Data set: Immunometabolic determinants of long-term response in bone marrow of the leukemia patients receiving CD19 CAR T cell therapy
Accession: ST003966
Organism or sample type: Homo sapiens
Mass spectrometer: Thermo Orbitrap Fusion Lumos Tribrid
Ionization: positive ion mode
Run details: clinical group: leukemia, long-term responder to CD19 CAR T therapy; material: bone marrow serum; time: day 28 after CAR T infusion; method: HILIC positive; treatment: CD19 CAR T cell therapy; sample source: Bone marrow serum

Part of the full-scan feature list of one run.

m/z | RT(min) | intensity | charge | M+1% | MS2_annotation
121.084 | 6.63 | 3.6e6 | - | - |
106.086 | 6.63 | 2.9e6 | - | - | Diethanolamine, C4H11NO2 [M+H]+
218.139 | 6.65 | 1.9e7 | 1 | 9 |
259.050 | 6.67 | 4.5e6 | 1 | 7 | C8H11N4O4S+
118.086 | 6.69 | 2.5e8 | 1 | 0 |
140.068 | 6.69 | 7.7e6 | 1 | 6 |
176.139 | 6.69 | 2.6e6 | 1 | 7 |
119.089 | 6.70 | 1.4e7 | 1 | 2 |
286.108 | 6.74 | 2.0e6 | 1 | 19 | C16H16NO4+
118.086 | 6.75 | 2.9e7 | - | - |
220.108 | 6.76 | 2.6e6 | 1 | 10 | C11H14N3O2+
86.096 | 6.77 | 1.1e7 | 1 | 8 |
106.086 | 6.77 | 3.9e6 | - | - | Diethanolamine, C4H11NO2 [M+H]+
130.086 | 6.77 | 2.8e6 | - | - | C6H12NO2+
231.084 | 6.77 | 2.3e6 | 1 | 10 |
132.102 | 6.78 | 2.4e7 | 1 | 6 | C6H14NO2+
86.096 | 6.79 | 1.5e7 | 1 | 5 |
324.058 | 6.79 | 1.1e7 | 1 | 11 |
374.035 | 6.79 | 1.0e7 | 1 | 14 |
503.114 | 6.79 | 3.8e6 | 1 | 17 |
418.025 | 6.79 | 2.4e6 | 1 | 19 |
481.132 | 6.80 | 1.5e8 | 1 | 23 | C19H25N6O5S2+
396.043 | 6.80 | 2.3e7 | 1 | 15 |
368.048 | 6.80 | 5.3e6 | 1 | 14 |
352.053 | 6.80 | 2.7e6 | 1 | 13 | C13H14N5O3S2+
474.197 | 6.81 | 1.5e7 | 1 | 23 |
479.152 | 6.81 | 4.5e6 | 1 | 23 |
106.086 | 6.81 | 4.2e6 | 1 | 5 | Diethanolamine, C4H11NO2 [M+H]+
263.128 | 6.81 | 2.3e6 | 1 | 17 |
281.138 | 6.81 | 2.0e6 | - | - |
84.911 | 6.82 | 5.3e6 | - | - |
495.126 | 6.82 | 4.8e6 | 1 | 25 |
390.009 | 6.82 | 3.5e6 | 1 | 11 |
86.909 | 6.82 | 2.3e6 | - | - |
156.042 | 6.84 | 5.2e6 | - | - |
112.896 | 6.85 | 3.6e6 | - | - |
308.850 | 6.85 | 2.0e6 | - | - |
234.917 | 6.88 | 2.2e8 | 1 | 4 |
332.894 | 6.88 | 2.1e8 | 1 | 7 |
136.940 | 6.88 | 2.0e8 | 1 | 2 |
430.871 | 6.88 | 3.5e7 | 1 | 8 |
336.890 | 6.88 | 5.9e6 | 1 | 7 |
166.951 | 6.88 | 2.2e6 | - | - |
528.848 | 6.89 | 2.4e7 | 1 | 12 |
626.825 | 6.89 | 8.7e6 | 1 | 14 |
238.913 | 6.89 | 3.6e6 | 1 | 7 |
724.802 | 6.89 | 2.4e6 | 1 | 17 |
532.845 | 6.89 | 1.9e6 | 1 | 10 |
316.920 | 6.92 | 8.5e6 | 1 | 6 |
176.875 | 6.92 | 4.4e6 | - | - |
414.897 | 6.92 | 2.8e6 | - | - |
176.011 | 6.93 | 9.3e6 | 1 | 7 |
218.943 | 6.93 | 6.2e6 | 1 | 4 |
156.042 | 6.93 | 3.4e6 | 1 | 6 |
138.055 | 6.96 | 9.7e6 | 1 | 7 | C7H8NO2+
229.155 | 6.96 | 2.1e6 | 1 | 10 | C11H21N2O3+
150.058 | 7.00 | 4.8e6 | 1 | 5 | Methionine, C5H11NO2S [M+H]+
203.175 | 7.00 | 2.5e7 | 1 | 10 |
140.047 | 7.00 | 4.8e6 | 1 | 5 |
102.091 | 7.01 | 9.0e7 | 1 | 0 | C5H12NO+
84.081 | 7.01 | 1.6e7 | 1 | 6 | C5H10N+
103.094 | 7.01 | 4.9e6 | 1 | 2 |
146.081 | 7.01 | 4.4e6 | 1 | 6 | C6H12NO3+
282.120 | 7.02 | 1.0e7 | 1 | 9 |
124.073 | 7.02 | 3.0e6 | 1 | 5 |
106.086 | 7.02 | 2.9e6 | 1 | 6 | Diethanolamine, C4H11NO2 [M+H]+
157.097 | 7.04 | 1.1e7 | 1 | 7 | C7H13N2O2+
85.028 | 7.09 | 2.8e6 | - | - |
204.123 | 7.12 | 2.6e8 | 1 | 10 | C9H18NO4+
226.104 | 7.12 | 3.9e6 | 1 | 11 |
85.028 | 7.12 | 3.5e6 | 1 | 5 |
205.068 | 7.15 | 1.3e7 | 1 | 6 |
264.159 | 7.18 | 8.8e6 | 1 | 15 | C15H22NO3+
104.070 | 7.18 | 3.0e6 | 1 | 5 |
235.180 | 7.19 | 1.4e7 | 1 | 14 | C14H23N2O+
219.026 | 7.21 | 3.8e6 | - | - |
148.097 | 7.22 | 4.3e6 | 1 | 7 | C6H14NO3+
125.130 | 7.24 | 2.1e6 | - | - |
203.053 | 7.25 | 5.8e7 | 1 | 7 |
118.086 | 7.25 | 1.5e7 | 1 | 5 |
76.076 | 7.25 | 9.9e6 | 1 | 3 |
383.116 | 7.25 | 4.2e6 | 1 | 13 |
151.144 | 7.25 | 1.9e6 | - | - | C6H19N2O2+
126.136 | 7.26 | 1.1e8 | 1 | 5 |
80.131 | 7.26 | 6.7e7 | 1 | 4 |
72.081 | 7.26 | 7.6e6 | 1 | 5 |
180.049 | 7.26 | 2.9e6 | 1 | 4 | C4H7N5NaO2+
116.071 | 7.27 | 1.0e7 | - | - |
399.214 | 7.27 | 7.7e6 | - | - |
317.212 | 7.27 | 6.1e6 | - | - |
391.164 | 7.27 | 2.2e6 | - | - |
170.100 | 7.28 | 1.1e8 | 1 | 6 |
334.106 | 7.28 | 9.6e7 | 1 | 9 |
252.103 | 7.28 | 2.3e7 | 1 | 8 |
416.110 | 7.28 | 2.1e7 | 1 | 12 |
498.112 | 7.28 | 1.6e7 | - | - |
162.050 | 7.28 | 1.2e7 | 1 | 6 |
326.056 | 7.28 | 1.0e7 | - | - |
244.053 | 7.28 | 2.8e6 | - | - |
408.059 | 7.28 | 2.2e6 | - | - |
